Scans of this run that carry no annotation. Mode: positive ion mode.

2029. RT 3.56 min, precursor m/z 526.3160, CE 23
{"data": [[58.1208,92],[71.5383,84],[71.5734,86],[94.1812,95],[117.7849,89],[180.2840,98],[220.0284,88],[237.6581,100],[288.0247,88],[457.1221,91]]}

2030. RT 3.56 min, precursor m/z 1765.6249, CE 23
{"data": [[164.4225,71],[275.9320,84],[360.8018,75],[426.3745,77],[462.3852,78],[525.8550,69],[718.1140,78],[813.7109,100],[846.7115,82],[1009.3989,73],[1111.9805,91]]}

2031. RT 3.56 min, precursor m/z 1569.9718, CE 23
{"data": [[227.0454,83],[247.8388,100],[1221.6807,96],[1473.5452,94]]}

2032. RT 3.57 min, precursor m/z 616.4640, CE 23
{"data": [[120.9801,89],[130.9525,83],[307.8543,99],[360.1808,84],[407.0405,100],[568.9882,98]]}

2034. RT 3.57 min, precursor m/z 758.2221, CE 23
{"data": [[149.0453,7],[167.0557,9],[221.0847,9],[225.0431,6],[239.0953,18],[281.0509,26],[299.0617,100],[341.0180,6],[355.0698,41],[359.0286,34],[415.0365,35],[429.0885,60],[503.1062,49],[758.2260,10]]}

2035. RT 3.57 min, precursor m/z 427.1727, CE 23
{"data": [[55.4348,17],[77.3292,15],[111.6477,20],[117.5561,18],[126.3899,18],[129.8052,18],[141.0820,18],[266.6407,18],[330.7966,21],[427.1725,100]]}

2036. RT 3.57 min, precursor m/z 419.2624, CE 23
{"data": [[56.9239,62],[56.9322,52],[168.9266,55],[202.0657,100],[223.8673,56],[371.3719,60]]}

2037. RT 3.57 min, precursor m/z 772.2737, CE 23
{"data": [[142.1458,75],[295.1035,100],[302.7337,87],[526.6295,89],[624.9060,92],[732.0148,89]]}

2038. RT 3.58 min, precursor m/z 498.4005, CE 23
{"data": [[53.9353,94],[54.4925,90],[59.3292,98],[63.7761,81],[71.7972,83],[72.2840,83],[110.2816,93],[111.7657,84],[123.2918,82],[129.9945,85],[182.5246,87],[182.7159,100],[381.4730,90]]}

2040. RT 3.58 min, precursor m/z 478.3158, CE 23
{"data": [[87.9334,81],[113.1133,82],[163.1889,98],[283.2728,100],[339.2875,73],[352.2472,79],[395.1314,79],[465.2228,69]]}

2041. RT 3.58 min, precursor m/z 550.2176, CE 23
{"data": [[94.9608,76],[176.9510,83],[201.9346,90],[294.7829,100],[297.1075,83],[395.8866,94]]}

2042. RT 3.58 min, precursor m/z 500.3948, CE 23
{"data": [[73.0730,22],[73.8837,22],[79.0998,21],[200.0624,24],[202.0656,40],[437.9216,24],[443.9964,24],[500.3938,100]]}

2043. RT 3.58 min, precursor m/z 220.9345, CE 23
{"data": [[83.0952,18],[85.0771,21],[90.9765,100]]}

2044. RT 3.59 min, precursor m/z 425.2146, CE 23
{"data": [[89.9778,24],[202.0658,42],[251.0584,26],[264.7843,29],[361.3126,26],[425.2156,100]]}

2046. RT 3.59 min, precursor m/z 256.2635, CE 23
{"data": [[256.2634,100]]}

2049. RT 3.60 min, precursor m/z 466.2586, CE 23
{"data": [[110.1485,79],[166.0297,100],[193.8990,95],[300.2622,98],[391.4785,83]]}

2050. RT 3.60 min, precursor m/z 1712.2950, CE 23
{"data": [[314.5696,97],[464.8952,97],[473.5859,100],[1306.9543,95]]}

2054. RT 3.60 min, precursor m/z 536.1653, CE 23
{"data": [[90.8909,29],[105.9952,25],[160.9254,23],[168.0968,26],[171.9654,29],[246.2318,25],[281.0504,38],[299.0616,100],[359.0300,35],[386.9192,27],[405.9388,27],[415.0374,31],[503.1076,75]]}

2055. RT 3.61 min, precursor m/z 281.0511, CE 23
{"data": [[55.0745,45],[178.1366,58],[222.8032,49],[281.0506,100]]}

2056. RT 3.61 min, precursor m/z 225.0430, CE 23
{"data": [[78.9451,34],[96.1033,31],[96.8548,30],[159.1600,34],[225.0432,100]]}

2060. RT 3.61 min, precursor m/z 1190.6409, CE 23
{"data": [[130.1712,97],[133.0274,94],[142.9562,96],[190.1299,100],[307.2963,98],[464.1773,96]]}

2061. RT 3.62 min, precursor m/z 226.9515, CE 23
{"data": [[65.9944,69],[71.9509,53],[83.0989,52],[202.0656,100]]}

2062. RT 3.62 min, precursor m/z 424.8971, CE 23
{"data": [[231.0682,72],[333.7237,100],[364.7967,85]]}

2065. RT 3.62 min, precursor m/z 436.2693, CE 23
{"data": [[63.0648,81],[81.8777,76],[116.1351,78],[150.8579,89],[154.1319,71],[198.2269,72],[214.8014,100],[357.0602,79],[370.6763,73],[392.0037,79]]}

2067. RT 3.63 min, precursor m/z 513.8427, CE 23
{"data": [[178.0399,100],[186.2384,92],[209.0347,99],[267.8267,100]]}

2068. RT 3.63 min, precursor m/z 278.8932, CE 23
{"data": [[106.0337,100]]}

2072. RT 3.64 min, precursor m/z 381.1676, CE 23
{"data": [[53.0504,7],[89.9955,7],[105.8609,7],[183.1771,7],[291.7571,7],[339.3918,7],[381.1671,100]]}

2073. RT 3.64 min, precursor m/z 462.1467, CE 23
{"data": [[52.4053,100],[53.4342,83],[54.4831,82],[56.6504,84],[60.2164,96],[69.2316,80],[76.9456,85],[80.3212,88],[89.2514,89],[98.6851,90],[164.9893,82],[235.3073,94],[278.3703,97],[409.9033,95]]}

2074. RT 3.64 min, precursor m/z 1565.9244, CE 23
{"data": [[163.1462,90],[171.6466,80],[238.9538,100],[281.1281,80],[313.7147,92],[372.9516,89],[419.1960,85],[460.1448,83],[809.2412,86],[817.1747,78],[844.1193,82]]}

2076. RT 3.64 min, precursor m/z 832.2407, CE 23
{"data": [[104.0041,11],[110.0477,10],[221.0842,17],[239.0953,17],[281.0529,12],[299.0620,27],[314.9992,9],[352.7576,9],[355.0699,100],[396.4182,10],[415.0367,13],[429.0891,14],[683.8424,11]]}

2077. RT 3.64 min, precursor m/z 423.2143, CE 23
{"data": [[70.0634,8],[88.9781,9],[112.1385,8],[245.1702,8],[303.8676,9],[343.0854,8],[366.0090,9],[394.9664,9],[423.2134,100]]}

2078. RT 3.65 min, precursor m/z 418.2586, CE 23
{"data": [[109.9944,85],[142.1246,86],[196.8089,97],[277.9050,100]]}

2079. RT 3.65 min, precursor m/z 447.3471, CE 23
{"data": [[54.0497,79],[78.0643,82],[86.1108,83],[88.9781,100],[139.1288,84],[237.0970,85],[252.2015,80],[298.9859,79],[401.9334,94]]}

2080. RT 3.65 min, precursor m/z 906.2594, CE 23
{"data": [[106.8789,56],[202.0887,100],[226.8178,55],[355.0689,85],[356.0718,83],[813.7609,53]]}

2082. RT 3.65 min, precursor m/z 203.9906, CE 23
{"data": [[94.8668,13],[101.0330,12],[154.0000,12],[202.0889,23],[203.9904,100]]}

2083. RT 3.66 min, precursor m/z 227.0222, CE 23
{"data": [[90.9767,100],[107.0878,81]]}

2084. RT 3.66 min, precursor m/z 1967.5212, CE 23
{"data": [[161.3194,84],[170.6256,80],[173.7027,76],[207.8483,80],[233.2284,80],[297.5270,100],[812.5487,89],[1115.9652,80],[1179.1847,86]]}

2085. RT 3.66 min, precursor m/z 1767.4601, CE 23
{"data": [[163.6706,91],[228.0322,84],[506.4608,100],[832.7916,88],[1734.6489,100]]}

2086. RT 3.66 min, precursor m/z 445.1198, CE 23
{"data": [[65.0280,38],[145.0092,37],[171.0989,42],[205.7972,42],[341.0175,41],[359.0283,100],[367.2200,48],[436.8920,43]]}

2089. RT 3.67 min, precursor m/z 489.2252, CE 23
{"data": [[69.9414,9],[115.0558,9],[200.0485,10],[378.0232,11],[489.2256,100]]}

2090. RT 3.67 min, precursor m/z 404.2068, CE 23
{"data": [[57.8109,93],[60.9803,83],[61.5397,93],[63.9256,79],[83.3473,82],[103.5336,76],[107.4385,76],[107.5321,86],[234.1204,79],[325.5351,100]]}

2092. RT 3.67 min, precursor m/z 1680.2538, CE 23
{"data": [[160.0076,78],[207.1373,82],[359.0099,100],[375.2991,77],[546.7734,84],[563.1999,78],[595.1388,88],[674.5563,80],[1065.5526,85],[1346.4698,95]]}

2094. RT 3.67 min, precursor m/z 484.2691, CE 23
{"data": [[162.9718,55],[187.0562,62],[225.8676,57],[484.2753,100]]}

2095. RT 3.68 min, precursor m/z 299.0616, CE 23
{"data": [[50.2111,51],[54.6850,57],[73.7839,56],[137.4955,50],[173.3196,55],[203.3231,57],[240.6491,69],[299.0631,100]]}

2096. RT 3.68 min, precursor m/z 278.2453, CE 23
{"data": [[66.9417,77],[89.1228,84],[177.8474,73],[278.2459,100]]}

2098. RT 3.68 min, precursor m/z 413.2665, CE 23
{"data": [[52.0636,21],[193.8647,20],[276.8994,25],[388.2605,25],[413.2659,100]]}

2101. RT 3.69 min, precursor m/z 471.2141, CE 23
{"data": [[61.9407,23],[122.8656,25],[134.8502,23],[330.4102,26],[375.2451,25],[391.3777,24],[471.2138,100]]}

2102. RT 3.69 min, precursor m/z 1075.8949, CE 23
{"data": [[113.1397,100],[131.9070,78],[158.9422,79],[164.1002,78],[271.7485,80],[528.5883,81],[637.8148,85],[689.2977,84],[742.7081,96],[810.3586,88],[834.6743,83],[920.8307,79]]}

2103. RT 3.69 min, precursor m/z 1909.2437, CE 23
{"data": [[151.9811,49],[155.8601,49],[156.7025,51],[202.0888,100],[248.2344,56],[396.9423,51],[1723.7853,58]]}

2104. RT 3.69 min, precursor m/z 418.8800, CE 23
{"data": [[50.1293,78],[51.7224,100],[62.3977,85],[71.6072,91],[81.0056,90],[101.5040,70],[128.6427,82],[266.3517,76],[350.8918,94],[363.1720,97]]}

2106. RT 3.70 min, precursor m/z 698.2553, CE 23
{"data": [[100.9542,57],[221.0848,100],[239.0957,74],[295.1032,76],[360.1000,80],[369.1210,77],[485.2187,59],[491.2725,66],[519.8578,76],[528.2888,59],[606.2775,67]]}

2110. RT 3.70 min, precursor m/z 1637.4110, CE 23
{"data": [[334.2261,83],[343.3066,81],[700.3503,95],[768.3472,91],[826.1515,87],[974.4068,94],[1193.9393,100]]}

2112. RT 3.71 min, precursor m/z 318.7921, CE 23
{"data": [[132.9141,78],[160.0871,100],[226.8164,89],[268.1556,80],[284.2982,88]]}

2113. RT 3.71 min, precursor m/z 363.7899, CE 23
{"data": [[99.9540,82],[126.8674,100],[224.2437,89]]}

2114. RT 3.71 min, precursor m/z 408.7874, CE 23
{"data": [[87.9815,87],[111.9063,88],[170.9997,82],[353.8593,80],[404.4949,100]]}

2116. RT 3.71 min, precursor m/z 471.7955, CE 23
{"data": [[67.7062,90],[74.2602,86],[78.1229,92],[88.1317,100],[120.5786,87],[134.0072,81],[147.7312,100],[356.4428,95],[363.4782,88]]}

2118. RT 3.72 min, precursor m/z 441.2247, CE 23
{"data": [[189.2150,4],[189.8141,4],[234.8037,4],[441.2248,100]]}

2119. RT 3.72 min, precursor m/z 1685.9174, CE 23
{"data": [[156.5797,74],[166.7537,80],[178.9621,84],[305.9271,81],[379.9778,75],[387.4366,83],[396.8900,80],[492.8955,100],[552.1329,81],[643.0396,75]]}

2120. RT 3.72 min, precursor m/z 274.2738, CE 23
{"data": [[91.0610,7],[109.0210,7],[124.1412,8],[261.9933,8],[274.2738,100]]}

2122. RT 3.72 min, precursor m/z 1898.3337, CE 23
{"data": [[154.3665,54],[169.2729,53],[202.0889,100],[226.7681,55],[435.0896,59],[735.7795,62],[744.8054,66],[1340.4084,59],[1387.7269,56]]}

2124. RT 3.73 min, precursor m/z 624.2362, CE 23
{"data": [[88.9787,77],[114.0181,68],[123.9131,72],[129.0293,71],[236.9591,80],[241.8356,85],[256.0267,83],[428.7833,86],[523.3983,100]]}

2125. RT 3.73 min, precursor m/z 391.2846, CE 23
{"data": [[64.0188,26],[203.0861,100],[254.8027,23],[254.9392,25]]}

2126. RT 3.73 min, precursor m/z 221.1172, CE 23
{"data": [[90.9766,24],[93.0324,6],[100.8735,6],[106.0981,5],[153.9675,6],[202.0657,12],[221.1170,100]]}

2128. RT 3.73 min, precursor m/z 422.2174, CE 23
{"data": [[52.0372,77],[61.0577,84],[151.9886,78],[164.9211,100],[342.8137,84],[351.0070,96]]}

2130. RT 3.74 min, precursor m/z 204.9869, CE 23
{"data": [[47.0046,9],[88.0856,9],[88.9781,16],[105.1207,9],[111.9013,12],[116.9641,9],[129.0157,10],[202.0655,20],[204.9870,100]]}

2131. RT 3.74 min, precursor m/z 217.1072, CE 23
{"data": [[85.0391,16],[158.0498,20],[173.0813,21],[197.2532,20],[217.1085,100]]}

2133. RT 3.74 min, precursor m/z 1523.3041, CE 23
{"data": [[165.4603,100],[235.3765,96],[332.2076,92],[351.1763,95]]}

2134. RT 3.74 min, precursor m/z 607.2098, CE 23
{"data": [[217.1666,88],[229.2800,89],[275.3080,94],[277.2652,100],[301.0885,86],[481.0456,92]]}

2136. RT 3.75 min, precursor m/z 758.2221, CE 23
{"data": [[167.0555,13],[221.0844,12],[225.0431,15],[239.0952,21],[281.0508,31],[295.1046,8],[299.0619,100],[341.0182,10],[355.0706,47],[359.0286,34],[415.0368,47],[429.0883,61],[503.1073,57],[758.2308,8]]}

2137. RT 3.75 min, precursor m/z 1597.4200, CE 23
{"data": [[214.9482,82],[227.0362,100],[238.6479,86],[241.1085,85],[329.1166,80],[349.9601,90],[350.7135,91],[544.5375,84],[650.3350,87],[980.2217,99],[1110.1656,98],[1244.8977,95]]}

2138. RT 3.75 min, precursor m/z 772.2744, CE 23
{"data": [[80.9478,100],[133.1264,63],[214.8104,69],[293.7780,65],[295.1037,90],[301.0048,73],[384.9977,59],[389.8280,52],[421.1265,57],[511.8259,69],[664.2774,64]]}

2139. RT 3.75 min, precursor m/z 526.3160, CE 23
{"data": [[58.9997,93],[80.0259,100],[145.1034,84],[150.0917,98],[207.2426,88],[347.8037,89]]}

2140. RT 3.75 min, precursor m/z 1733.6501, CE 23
{"data": [[151.2003,93],[177.9955,86],[319.4257,71],[334.8107,78],[662.9876,100],[1383.5531,96],[1391.2473,94]]}

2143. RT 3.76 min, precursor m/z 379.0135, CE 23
{"data": [[61.2445,87],[89.5538,94],[92.5532,86],[95.8346,82],[97.2272,91],[117.2526,91],[124.1362,89],[160.7725,98],[218.9032,100],[220.1492,89],[260.4973,85]]}

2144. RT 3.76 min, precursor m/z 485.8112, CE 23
{"data": [[104.0324,100],[411.3563,98],[441.9026,84],[458.4909,94]]}

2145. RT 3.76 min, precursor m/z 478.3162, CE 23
{"data": [[52.5804,98],[54.4868,87],[55.2544,91],[58.7621,88],[59.3522,89],[61.1637,92],[84.7177,96],[90.5245,84],[94.2928,83],[96.4085,94],[108.7605,93],[195.6384,89],[370.9644,100],[371.5685,89]]}

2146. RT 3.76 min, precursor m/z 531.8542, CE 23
{"data": [[74.9749,76],[81.9148,84],[118.9006,91],[129.9163,91],[211.0396,79],[294.2958,95],[369.3947,80],[447.2197,92],[508.6024,100]]}

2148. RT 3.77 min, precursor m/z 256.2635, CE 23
{"data": [[256.2634,100]]}

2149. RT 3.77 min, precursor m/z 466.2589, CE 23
{"data": [[61.8914,85],[111.8792,76],[125.9638,87],[129.8760,77],[136.0169,80],[338.0896,100],[376.2387,81]]}

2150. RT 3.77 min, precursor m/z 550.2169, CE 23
{"data": [[77.0275,98],[78.9766,100],[107.0432,84],[109.9170,80],[135.0921,82],[174.9608,96],[201.9542,96],[340.0660,87],[343.1240,85],[413.4256,83],[489.1834,93]]}

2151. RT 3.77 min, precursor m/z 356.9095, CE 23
{"data": [[81.9775,80],[104.0140,71],[127.9296,93],[130.1350,88],[158.0199,100],[180.8410,76],[212.8210,85]]}

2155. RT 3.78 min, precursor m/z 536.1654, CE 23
{"data": [[189.8055,24],[281.0524,30],[299.0616,100],[415.0362,46],[503.1079,46]]}

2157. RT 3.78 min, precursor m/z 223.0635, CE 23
{"data": [[100.0531,12],[126.0317,11],[156.9038,10],[202.2598,12],[223.0638,100]]}

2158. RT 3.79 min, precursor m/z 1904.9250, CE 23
{"data": [[156.9133,79],[181.9411,90],[239.2287,84],[294.5538,87],[308.8542,81],[313.1951,87],[532.8218,87],[603.4567,90],[658.0102,82],[660.5079,80],[1094.9139,100],[1175.4972,88],[1892.2842,98]]}

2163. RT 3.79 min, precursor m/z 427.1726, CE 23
{"data": [[50.9727,19],[142.9585,16],[146.1171,15],[169.0467,18],[176.9598,15],[194.2023,20],[205.1079,20],[283.8756,17],[427.1714,100]]}

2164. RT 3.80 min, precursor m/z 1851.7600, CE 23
{"data": [[174.1240,77],[311.1905,77],[341.0624,81],[363.9829,82],[932.0527,97],[1375.8236,85],[1396.0164,88],[1425.6659,82],[1573.5568,100],[1811.3689,90]]}

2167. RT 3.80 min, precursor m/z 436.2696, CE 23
{"data": [[72.9602,97],[162.9733,100],[213.8709,82],[250.7525,90],[276.1003,92],[294.7727,86]]}

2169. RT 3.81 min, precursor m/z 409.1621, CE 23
{"data": [[62.9914,26],[147.9968,27],[221.2065,27],[306.3022,29],[318.7914,37],[409.1622,100]]}

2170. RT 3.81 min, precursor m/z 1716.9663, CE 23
{"data": [[159.6850,79],[204.9441,79],[263.5071,76],[266.1816,79],[312.6407,80],[415.6488,81],[457.6700,94],[566.9520,87],[1122.3269,75],[1229.4841,80],[1282.4218,91],[1483.3069,92],[1499.4336,100],[1535.2628,99]]}

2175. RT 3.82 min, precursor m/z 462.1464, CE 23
{"data": [[52.0708,60],[54.0651,59],[202.0656,100],[375.2791,66]]}

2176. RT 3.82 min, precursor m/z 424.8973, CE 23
{"data": [[84.9422,100],[152.9439,95],[293.0931,86],[305.0460,91],[391.4782,93]]}

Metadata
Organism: Homo sapiens
Mass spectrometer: Thermo Orbitrap Exploris 240
Material: cultured fibroblast cells
Treatment: HCMV infection (TB40/E-GFP)
Strain: HFF-hTERT fibroblasts
Time: 48 hours post infection
Sample: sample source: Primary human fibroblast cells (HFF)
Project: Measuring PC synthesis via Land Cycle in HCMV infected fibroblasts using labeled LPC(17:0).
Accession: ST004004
